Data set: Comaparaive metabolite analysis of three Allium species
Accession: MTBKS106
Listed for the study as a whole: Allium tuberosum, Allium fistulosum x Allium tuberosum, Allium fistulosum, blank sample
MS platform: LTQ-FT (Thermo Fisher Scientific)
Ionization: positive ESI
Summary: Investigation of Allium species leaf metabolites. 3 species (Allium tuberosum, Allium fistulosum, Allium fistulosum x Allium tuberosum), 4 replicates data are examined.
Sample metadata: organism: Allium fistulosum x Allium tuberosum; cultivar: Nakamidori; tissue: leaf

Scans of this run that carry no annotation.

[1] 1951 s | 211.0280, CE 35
**W [<15%]** 115.0433 / 125.1454 / 138.8715 / 141.1556 / 155.0651 / 164.9322 / 166.9222 / 169.1702 / 170.0555 / 179.1529 / 190.8043 / 194.1890 / 198.9208 / 202.2148
**M [15-50%]** 190.0208 / 193.1616 / 197.1074
**S [>50%]** 195.1044

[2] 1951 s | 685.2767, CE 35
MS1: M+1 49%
**W [<15%]** 265.1972 / 292.0738 / 293.2228 / 299.1208 / 316.3060 / 368.2446 / 520.1463 / 561.1718 / 667.1654
**M [15-50%]** 307.2399 / 351.1445 / 518.0887
**S [>50%]** 325.2162 / 492.1133 / 509.1650

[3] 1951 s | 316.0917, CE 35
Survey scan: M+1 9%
**W [<15%]** 132.1344 / 133.0373 / 223.2082 / 239.9966 / 249.2010 / 255.0984 / 261.1254 / 262.1006 / 267.1906 / 271.2149 / 273.2216 / 275.0052 / 283.3443 / 288.1290 / 292.8362 / 307.1573
**M [15-50%]** 298.2953
**S [>50%]** 297.3120

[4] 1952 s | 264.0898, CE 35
**W [<15%]** 218.2358 / 235.8148 / 248.0930 / 251.0397
**S [>50%]** 248.9887

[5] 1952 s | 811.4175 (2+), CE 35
**W [<15%]** 666.0677 / 681.0339 / 722.2803 / 723.1827 / 727.6543 / 789.0156 / 793.3075 / 794.0342 / 802.1899 / 1065.4408 / 1165.5281 / 1221.6270 / 1222.6450
**M [15-50%]** 680.1033 / 737.4978 / 788.1247 / 1164.4954
**S [>50%]** 736.6075

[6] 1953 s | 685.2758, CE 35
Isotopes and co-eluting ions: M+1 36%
**W [<15%]** 220.0698 / 293.2302 / 299.2552 / 307.1435 / 316.0739 / 342.0684 / 351.1562 / 368.1519 / 520.2584 / 535.1722 / 667.1442
**M [15-50%]** 325.0887 / 518.0360 / 561.2750
**S [>50%]** 492.1390 / 509.2380

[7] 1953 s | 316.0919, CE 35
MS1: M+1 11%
**W [<15%]** 132.0853 / 133.0845 / 171.1078 / 210.2646 / 222.2761 / 261.0738 / 267.1521 / 273.1531 / 275.0725 / 308.0725
**M [15-50%]** 279.2448
**S [>50%]** 297.2654

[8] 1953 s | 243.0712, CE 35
**W [<15%]** 76.9912 / 115.0486 / 151.1931 / 169.0477 / 193.0336 / 197.1707 / 198.1552 / 199.1456 / 200.7721 / 207.0516 / 210.8966 / 212.8168 / 215.1257 / 219.8710 / 233.8641
**M [15-50%]** 235.2953
**S [>50%]** 201.9805 / 225.1743

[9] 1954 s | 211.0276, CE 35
**W [<15%]** 71.0688 / 109.1261 / 117.0315 / 139.1102 / 141.0637 / 147.1382 / 155.0095 / 167.0112 / 169.2143 / 170.0267 / 182.0705 / 193.9846 / 197.1920 / 198.9495
**M [15-50%]** 183.1270 / 190.0506 / 193.0101
**S [>50%]** 195.0382

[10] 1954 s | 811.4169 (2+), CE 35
**W [<15%]** 665.7398 / 666.5308 / 681.0082 / 722.3000 / 723.0703 / 727.6816 / 793.3673 / 801.7296 / 1065.4661 / 1066.4243 / 1165.5723 / 1166.5276 / 1221.5588
**M [15-50%]** 680.0629 / 737.4951 / 788.1194 / 1164.5981
**S [>50%]** 736.5724

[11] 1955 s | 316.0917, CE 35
**W [<15%]** 133.1307 / 240.2499 / 241.2979 / 267.3121 / 272.8070 / 280.1783 / 298.3164 / 301.2693
**M [15-50%]** 132.0703 / 279.2375
**S [>50%]** 297.2834

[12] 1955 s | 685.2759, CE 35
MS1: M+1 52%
**W [<15%]** 307.2157 / 316.1494 / 342.2276 / 351.1839 / 368.1815 / 517.2617 / 518.1708 / 519.2337 / 520.1945 / 535.0663 / 667.2133
**M [15-50%]** 325.1360 / 492.1616 / 561.1723
**S [>50%]** 509.1614

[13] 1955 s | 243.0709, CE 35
**W [<15%]** 77.0890 / 87.8863 / 151.1265 / 156.8166 / 165.0452 / 169.1348 / 195.8122 / 197.0885 / 208.1847 / 220.0503 / 227.8177 / 236.1320 / 243.0747
**M [15-50%]** 193.0124 / 199.1007
**S [>50%]** 202.0746 / 225.1405 / 235.2923

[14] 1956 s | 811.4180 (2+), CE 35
**W [<15%]** 666.0678 / 681.0202 / 722.6653 / 787.9236 / 788.5536 / 793.1470 / 794.0062 / 801.8077 / 994.4275 / 1065.4641 / 1066.5436 / 1164.5024 / 1165.5955 / 1221.5443 / 1222.5461
**M [15-50%]** 680.0798 / 737.5795
**S [>50%]** 736.5812

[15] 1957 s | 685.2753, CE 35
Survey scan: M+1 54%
**W [<15%]** 307.1152 / 316.1967 / 325.0642 / 342.1233 / 351.1875 / 368.1620 / 517.2339 / 518.1821 / 519.3806 / 520.1767 / 535.0527 / 667.2202 / 668.1998
**M [15-50%]** 492.1846 / 561.2573
**S [>50%]** 509.1915

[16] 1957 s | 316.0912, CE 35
**W [<15%]** 133.0661 / 134.1113 / 211.2343 / 223.2723 / 241.2690 / 261.2901 / 267.2516 / 280.2876 / 298.2668
**M [15-50%]** 132.1024 / 279.3219
**S [>50%]** 297.2642

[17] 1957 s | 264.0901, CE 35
**W [<15%]** 179.9483 / 217.9159 / 246.3071
**S [>50%]** 249.0292

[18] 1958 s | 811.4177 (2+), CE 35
**W [<15%]** 666.0665 / 681.0045 / 722.3386 / 723.0325 / 787.8413 / 788.6238 / 793.6306 / 801.6601 / 994.4194 / 1065.4270 / 1165.5713 / 1166.6632 / 1221.5422 / 1222.5593
**M [15-50%]** 680.0656 / 737.4940 / 1164.5074
**S [>50%]** 736.5945

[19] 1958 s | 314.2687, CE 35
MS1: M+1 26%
**W [<15%]** 114.1290 / 142.1841 / 210.2300 / 236.2411 / 248.2352 / 254.3156 / 260.2657 / 266.3032 / 297.3401
**M [15-50%]** 132.0445 / 240.2623 / 278.2773
**S [>50%]** 296.2706

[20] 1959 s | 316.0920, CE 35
**W [<15%]** 133.1350 / 223.2513 / 241.2986 / 253.2776 / 255.3213 / 267.2673 / 274.7986 / 298.3454
**M [15-50%]** 132.1234 / 279.2301
**S [>50%]** 297.2476

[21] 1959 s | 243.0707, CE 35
**W [<15%]** 109.0648 / 159.0861 / 168.8531 / 183.0092 / 185.2080 / 186.9720 / 193.0502 / 197.2478 / 205.0329 / 207.0306 / 211.2454 / 219.7669 / 222.1549 / 223.1307 / 228.0049
**M [15-50%]** 235.0007
**S [>50%]** 201.8799 / 225.1636

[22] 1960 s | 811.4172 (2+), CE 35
**W [<15%]** 665.8075 / 666.5153 / 681.0373 / 722.3496 / 723.1069 / 727.6375 / 737.5714 / 792.9277 / 793.5495 / 801.6740 / 1065.4595 / 1165.5974 / 1221.5037 / 1222.7156
**M [15-50%]** 680.0430 / 788.0977 / 1164.5476
**S [>50%]** 736.5873

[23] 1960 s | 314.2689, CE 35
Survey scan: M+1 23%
**W [<15%]** 114.0328 / 170.2225 / 210.1803 / 236.1364 / 240.2939
**M [15-50%]** 132.1115 / 278.3480
**S [>50%]** 296.2166

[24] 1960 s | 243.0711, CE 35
**W [<15%]** 122.9028 / 124.9607 / 165.1920 / 168.8132 / 185.2048 / 193.1389 / 197.2452 / 199.0113 / 200.0026 / 207.1134 / 208.8827 / 211.1268 / 214.0048 / 226.0838 / 234.0420
**M [15-50%]** 234.9968
**S [>50%]** 201.9325 / 225.0988

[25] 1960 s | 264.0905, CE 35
**W [<15%]** 218.0373 / 235.9074 / 246.2471 / 250.9942
**S [>50%]** 248.9516

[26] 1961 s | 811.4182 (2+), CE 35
**W [<15%]** 723.5350 / 789.0191 / 793.6037 / 801.6876 / 994.4199 / 1065.4023 / 1066.4829 / 1221.5403 / 1222.5796
**M [15-50%]** 666.0640 / 679.8019 / 680.5413 / 722.6080 / 788.0888 / 1164.5311 / 1165.5634
**S [>50%]** 736.3124 / 737.1290

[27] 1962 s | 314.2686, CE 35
**W [<15%]** 114.1281 / 210.2673 / 222.0949 / 248.1955 / 260.2782 / 266.2863
**M [15-50%]** 132.1748 / 278.2897
**S [>50%]** 296.2137

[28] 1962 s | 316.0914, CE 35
**W [<15%]** 134.0607 / 210.1883 / 249.2400 / 255.2073 / 261.2975 / 267.2074
**M [15-50%]** 132.0620 / 133.0885 / 279.2750
**S [>50%]** 297.2773

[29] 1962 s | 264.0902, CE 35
**W [<15%]** 218.0968 / 223.0241 / 235.9764 / 245.7308 / 247.0445
**S [>50%]** 249.0559

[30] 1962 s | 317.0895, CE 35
**W [<15%]** 185.0338 / 225.2167 / 237.1916 / 240.2980 / 250.2906 / 260.1509 / 261.0812 / 271.1680 / 273.0141 / 274.0532 / 275.8267 / 278.7443 / 288.8536 / 296.2168 / 301.0894
**M [15-50%]** 280.3032 / 299.2648
**S [>50%]** 298.2467

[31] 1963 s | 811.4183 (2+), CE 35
**W [<15%]** 666.0356 / 681.0060 / 722.6287 / 727.7037 / 787.8150 / 788.6238 / 793.1702 / 794.1374 / 801.7591 / 1065.4290 / 1066.4728 / 1165.5632 / 1221.5568 / 1222.6475
**M [15-50%]** 680.0723 / 737.4914 / 1164.5422
**S [>50%]** 736.5789

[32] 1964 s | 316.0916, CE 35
**W [<15%]** 114.1351 / 133.1335 / 211.2358 / 241.2859 / 249.2518 / 251.1986 / 261.1830 / 280.3412 / 298.3566
**M [15-50%]** 132.0843 / 279.3034
**S [>50%]** 297.2898

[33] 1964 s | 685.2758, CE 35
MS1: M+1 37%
**W [<15%]** 308.1597 / 325.1946 / 509.1097
**M [15-50%]** 351.1206 / 492.2181
**S [>50%]** 518.1281

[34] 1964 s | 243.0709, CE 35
**W [<15%]** 123.0267 / 130.0758 / 147.0078 / 151.1271 / 165.0948 / 169.1232 / 183.1050 / 192.7854 / 197.0615 / 211.2545 / 215.2369 / 219.8634 / 224.0025 / 227.1142
**M [15-50%]** 198.8655 / 234.9351
**S [>50%]** 201.9984 / 225.1235

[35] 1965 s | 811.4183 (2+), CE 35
**W [<15%]** 666.0618 / 722.6118 / 728.1270 / 789.0889 / 793.2330 / 793.8900 / 801.6335 / 1065.5242 / 1165.5593 / 1166.5125 / 1221.4677 / 1222.5887
**M [15-50%]** 679.8317 / 680.4782 / 737.4947 / 788.0606 / 1164.5691
**S [>50%]** 736.5816

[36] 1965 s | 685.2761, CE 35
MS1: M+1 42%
**W [<15%]** 308.1618 / 325.0629 / 509.3213
**M [15-50%]** 351.0979 / 492.1811
**S [>50%]** 518.1762

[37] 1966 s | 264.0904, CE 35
**W [<15%]** 218.0594 / 223.0855 / 246.1763
**S [>50%]** 248.9682

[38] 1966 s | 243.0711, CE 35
**W [<15%]** 77.0454 / 121.0714 / 151.1600 / 165.0499 / 186.8534 / 197.0977 / 207.0429 / 208.1129 / 211.1941 / 215.0101 / 216.0032 / 221.9156 / 223.8847 / 228.1593 / 235.0093 / 241.2059
**S [>50%]** 201.9470 / 225.0607

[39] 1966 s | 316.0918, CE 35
**W [<15%]** 133.1282 / 240.2483 / 241.2961 / 242.3039 / 255.3109 / 261.1534 / 269.1786 / 274.7645 / 280.2531 / 284.1818 / 287.8528 / 288.9937
**M [15-50%]** 132.1248 / 279.2938 / 298.3342
**S [>50%]** 297.2987

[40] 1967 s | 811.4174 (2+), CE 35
**W [<15%]** 665.7974 / 666.5039 / 681.0225 / 722.6247 / 723.5220 / 789.0539 / 793.1302 / 801.6841 / 1065.5616 / 1066.5320 / 1165.6018 / 1221.5638 / 1222.6240
**M [15-50%]** 737.5188 / 788.0835 / 1164.5054
**S [>50%]** 680.0868 / 736.5869

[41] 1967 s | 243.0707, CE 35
**W [<15%]** 183.0861 / 186.0521 / 187.1041 / 192.8199 / 197.1263 / 209.0313 / 211.0137 / 212.1198 / 213.2263 / 226.0953 / 228.9615 / 234.2416 / 235.7729
**M [15-50%]** 201.9363 / 207.0319 / 221.9380 / 235.0773
**S [>50%]** 225.1402

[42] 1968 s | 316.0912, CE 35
**W [<15%]** 217.1955 / 250.0378 / 250.9787 / 257.1191 / 261.0712 / 272.1381 / 273.0693 / 274.1173 / 275.0042 / 288.0710 / 296.6912 / 301.1058
**M [15-50%]** 132.0580 / 133.1251 / 279.2569 / 280.3295
**S [>50%]** 297.3303 / 298.2855

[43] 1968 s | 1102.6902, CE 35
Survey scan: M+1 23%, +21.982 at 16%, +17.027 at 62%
**W [<15%]** 339.1968 / 504.2368 / 536.3262 / 607.3019 / 608.3087 / 891.5183 / 892.5162 / 893.3096 / 971.4897 / 1083.4895
**M [15-50%]** 485.4086 / 486.3315 / 647.3079 / 648.3705 / 1044.5361 / 1084.5842
**S [>50%]** 665.3093 / 666.3660

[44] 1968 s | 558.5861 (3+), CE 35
**W [<15%]** 456.4469 / 465.4438 / 466.0779 / 471.0990 / 497.5413 / 509.2975 / 509.9963 / 537.5245 / 543.2237 / 546.0341 / 583.2763 / 680.2511 / 698.0684 / 706.9916
**M [15-50%]** 503.4276 / 546.9075
**S [>50%]** 462.3974 / 471.7434

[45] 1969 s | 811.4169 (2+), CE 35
**W [<15%]** 681.0402 / 722.5971 / 727.8930 / 789.0845 / 793.0532 / 794.0848 / 801.7264 / 1065.4834 / 1066.4939 / 1165.6350 / 1221.6272 / 1222.6697
**M [15-50%]** 666.1154 / 680.0699 / 737.5726 / 788.1771 / 1164.5007
**S [>50%]** 736.6295

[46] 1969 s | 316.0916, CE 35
**W [<15%]** 200.1616 / 227.9846 / 236.2014 / 249.3046 / 261.0471 / 267.3119 / 270.0096 / 272.9947 / 275.1207 / 288.2007 / 294.2614 / 300.1145 / 306.7741 / 308.0251
**M [15-50%]** 241.2642 / 279.2930 / 298.2190
**S [>50%]** 297.2369

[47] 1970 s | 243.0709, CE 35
**W [<15%]** 149.1854 / 159.1432 / 165.1658 / 169.1550 / 173.0385 / 197.2218 / 199.1115 / 200.0468 / 207.1411 / 211.2499 / 214.9485 / 219.8140 / 227.2666 / 230.8015 / 233.8437 / 236.1582
**M [15-50%]** 202.0724
**S [>50%]** 225.1119

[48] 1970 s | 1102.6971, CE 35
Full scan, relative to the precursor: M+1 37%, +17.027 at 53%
**W [<15%]** 339.1628 / 607.3047 / 608.3782 / 633.3160 / 891.6669 / 892.5596 / 893.2109 / 971.4594 / 1043.7263 / 1083.7144
**M [15-50%]** 485.2791 / 486.2158 / 647.2009 / 648.3370 / 1044.5856 / 1084.6694
**S [>50%]** 665.3093 / 666.2939

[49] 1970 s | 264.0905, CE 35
**W [<15%]** 218.0455 / 223.0087 / 235.7863 / 246.2610 / 251.0993
**S [>50%]** 248.9813

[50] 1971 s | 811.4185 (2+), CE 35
**W [<15%]** 666.0751 / 681.0652 / 722.6518 / 727.7644 / 789.0298 / 793.2086 / 801.8046 / 994.4915 / 1065.5042 / 1066.4944 / 1164.5494 / 1165.5537 / 1221.5173 / 1222.5427
**M [15-50%]** 680.0931 / 737.5601 / 788.0972
**S [>50%]** 736.5994

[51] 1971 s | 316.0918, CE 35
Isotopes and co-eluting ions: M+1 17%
**W [<15%]** 132.1570 / 133.0121 / 213.2331 / 219.2356 / 241.3024 / 255.2961 / 259.8015 / 261.1743 / 273.2004 / 275.0442 / 280.3303 / 287.1415 / 288.2594 / 298.9465 / 307.2550
**M [15-50%]** 279.3287 / 298.2020
**S [>50%]** 297.2241

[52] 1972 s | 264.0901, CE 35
**W [<15%]** 218.1081 / 223.1142 / 235.8751 / 246.2593 / 250.9435
**S [>50%]** 249.0185

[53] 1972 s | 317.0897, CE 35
**W [<15%]** 147.0410 / 238.3005 / 242.1943 / 243.1079 / 253.1468 / 261.1661 / 273.0695 / 275.7466 / 280.2473 / 281.3065 / 285.2594 / 294.1933 / 296.3490 / 307.9471
**M [15-50%]** 271.0148 / 299.2640 / 301.3365
**S [>50%]** 298.2528

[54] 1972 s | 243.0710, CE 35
**W [<15%]** 76.9999 / 157.0566 / 165.1764 / 169.1271 / 170.9871 / 193.1927 / 197.0426 / 199.0211 / 200.8875 / 207.1456 / 211.2016 / 214.2210 / 215.0261 / 220.8877 / 226.0932
**M [15-50%]** 202.0456 / 234.2332
**S [>50%]** 225.0943

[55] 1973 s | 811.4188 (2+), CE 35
**W [<15%]** 723.5485 / 737.9069 / 789.0682 / 793.1569 / 794.1622 / 801.9453 / 1065.4988 / 1166.5725 / 1221.5549
**M [15-50%]** 666.0558 / 679.8087 / 722.6667 / 788.0811 / 1164.5677 / 1165.5193
**S [>50%]** 680.5165 / 736.2993 / 737.0184

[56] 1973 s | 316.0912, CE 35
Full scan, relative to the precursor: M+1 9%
**W [<15%]** 114.1131 / 132.0772 / 133.0442 / 222.2114 / 223.1929 / 242.1407 / 255.1776 / 261.0154 / 269.8632 / 273.1190 / 274.2287 / 280.2468 / 288.2242 / 300.2724 / 306.9629
**M [15-50%]** 279.2869 / 298.2190
**S [>50%]** 297.2224

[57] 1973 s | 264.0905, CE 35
**W [<15%]** 218.0990 / 235.9957 / 246.0560 / 251.0786
**S [>50%]** 249.0379

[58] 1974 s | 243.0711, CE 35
**W [<15%]** 77.0648 / 128.9602 / 150.9537 / 165.2161 / 173.2241 / 177.0032 / 193.1494 / 197.0351 / 197.9738 / 199.2225 / 211.1766 / 212.1123 / 214.9718 / 223.2269
**M [15-50%]** 234.9024
**S [>50%]** 202.0785 / 225.0899

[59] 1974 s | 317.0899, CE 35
**W [<15%]** 209.1687 / 213.0748 / 222.2167 / 224.0795 / 261.0763 / 275.9782 / 280.3138 / 285.1842 / 290.0480 / 295.1174 / 297.1263 / 302.1790
**M [15-50%]** 242.1883 / 271.1844 / 273.0007 / 299.2517 / 301.3753
**S [>50%]** 298.2723

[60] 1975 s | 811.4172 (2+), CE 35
**W [<15%]** 666.0625 / 727.6005 / 787.8614 / 788.5976 / 793.0847 / 794.0944 / 801.7618 / 1065.3679 / 1066.4315 / 1164.5715 / 1165.5125 / 1221.5312 / 1222.5348
**M [15-50%]** 679.8716 / 680.5443 / 722.5966 / 737.4887
**S [>50%]** 736.5901

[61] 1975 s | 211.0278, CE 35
**W [<15%]** 109.1099 / 133.1368 / 151.1545 / 153.1741 / 165.0609 / 167.0713 / 169.1564 / 170.1185 / 181.7985 / 190.1569 / 190.7943 / 197.0715 / 199.2215 / 208.7726
**M [15-50%]** 141.1468 / 183.1428 / 193.0956
**S [>50%]** 195.0032

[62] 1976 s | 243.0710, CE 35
**W [<15%]** 146.0761 / 160.9697 / 165.0812 / 177.1561 / 179.0329 / 187.1178 / 197.0899 / 199.0522 / 201.0690 / 207.2665 / 211.1839 / 215.0654 / 226.8711 / 234.9294
**M [15-50%]** 201.9263
**S [>50%]** 225.1904

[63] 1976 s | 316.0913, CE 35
**W [<15%]** 132.0432 / 132.9388 / 269.1704 / 269.9830 / 296.3429 / 298.3103
**M [15-50%]** 241.2609 / 279.3170
**S [>50%]** 297.2562

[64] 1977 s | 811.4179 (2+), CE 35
**W [<15%]** 665.7896 / 666.5268 / 680.9675 / 722.6116 / 727.7001 / 793.1241 / 794.0384 / 801.6857 / 994.4792 / 1065.4790 / 1066.5168 / 1165.5322 / 1221.6111
**M [15-50%]** 680.1324 / 737.5094 / 788.0666 / 1164.5563
**S [>50%]** 736.5892

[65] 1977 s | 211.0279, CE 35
**W [<15%]** 137.0946 / 139.0701 / 155.0905 / 170.0537 / 179.0284 / 182.1984 / 183.1997 / 190.0103 / 196.1710 / 197.2411 / 201.8960
**M [15-50%]** 193.0273
**S [>50%]** 195.0098

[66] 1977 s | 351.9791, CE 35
**W [<15%]** 232.0999 / 265.1048 / 283.3148 / 289.1988 / 335.0209
**M [15-50%]** 281.1607 / 296.0659 / 307.1893 / 307.9068 / 309.0143 / 311.2184 / 323.1356 / 323.9935 / 334.1472 / 342.0618
**S [>50%]** 333.1959 / 336.0725 / 336.9921

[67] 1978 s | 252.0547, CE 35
**W [<15%]** 86.1089 / 151.1467 / 163.1145 / 187.9813 / 206.2132 / 208.1853 / 210.1831 / 229.0728 / 235.0605 / 237.0639 / 240.1159 / 241.0466
**M [15-50%]** 223.9102 / 234.1532 / 235.9190 / 242.9131
**S [>50%]** 207.1106 / 210.9580

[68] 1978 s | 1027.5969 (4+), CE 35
**W [<15%]** 684.4608 / 784.9397 / 834.4041 / 1247.5056 / 1262.2729 / 1269.9274 / 1270.6567 / 1398.2415
**M [15-50%]** 629.8651 / 683.3763 / 860.0171 / 1007.2634 / 1234.4539 / 1235.4106 / 1255.9514 / 1319.8728
**S [>50%]** 850.3910 / 851.2979

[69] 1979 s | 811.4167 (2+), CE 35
**W [<15%]** 666.0672 / 681.1605 / 722.5995 / 727.8522 / 789.0436 / 793.0753 / 793.9833 / 801.7125 / 1065.5055 / 1066.4993 / 1164.5469 / 1165.5979 / 1221.6456 / 1222.6006
**M [15-50%]** 680.1026 / 737.4344 / 788.1111
**S [>50%]** 736.6097

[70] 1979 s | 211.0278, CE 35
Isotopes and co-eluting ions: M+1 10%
**W [<15%]** 95.0129 / 109.1077 / 137.1221 / 140.1272 / 141.0927 / 147.0322 / 148.0340 / 155.1932 / 165.1663 / 167.1466 / 169.1238 / 174.1482 / 182.0785 / 196.1489 / 199.1398
**M [15-50%]** 192.9124 / 197.0985
**S [>50%]** 195.0034

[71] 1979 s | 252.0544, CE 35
**W [<15%]** 151.1181 / 178.0567 / 182.0548 / 187.9743 / 208.1832 / 223.0272 / 224.1725 / 234.1541 / 235.1881 / 235.9767 / 237.0242 / 239.8221 / 240.9383
**M [15-50%]** 207.2067 / 228.9003 / 242.9310
**S [>50%]** 211.1365 / 243.8777

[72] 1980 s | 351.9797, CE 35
**W [<15%]** 159.0531 / 211.0299 / 277.0735 / 317.1466 / 321.1508
**M [15-50%]** 281.0098 / 281.9575 / 295.6976 / 305.2407 / 308.9925 / 311.2534 / 323.1299 / 324.0351 / 334.1595 / 335.3656
**S [>50%]** 333.2640 / 336.0540 / 337.0176

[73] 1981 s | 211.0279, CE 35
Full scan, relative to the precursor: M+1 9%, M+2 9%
**W [<15%]** 86.0809 / 141.1282 / 147.0072 / 151.1032 / 154.0129 / 155.0517 / 159.1948 / 169.7948 / 175.0522 / 182.0170 / 188.0725 / 193.1617 / 196.1906 / 197.0382 / 199.2087
**M [15-50%]** 183.0323
**S [>50%]** 194.8827

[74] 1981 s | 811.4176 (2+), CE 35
**W [<15%]** 665.7798 / 666.4437 / 681.0084 / 722.3942 / 723.1468 / 787.8540 / 793.2260 / 801.7957 / 1065.4891 / 1066.4954 / 1165.6135 / 1221.6006 / 1222.5220
**M [15-50%]** 680.1146 / 737.5277 / 788.5245 / 1164.5781
**S [>50%]** 736.5963
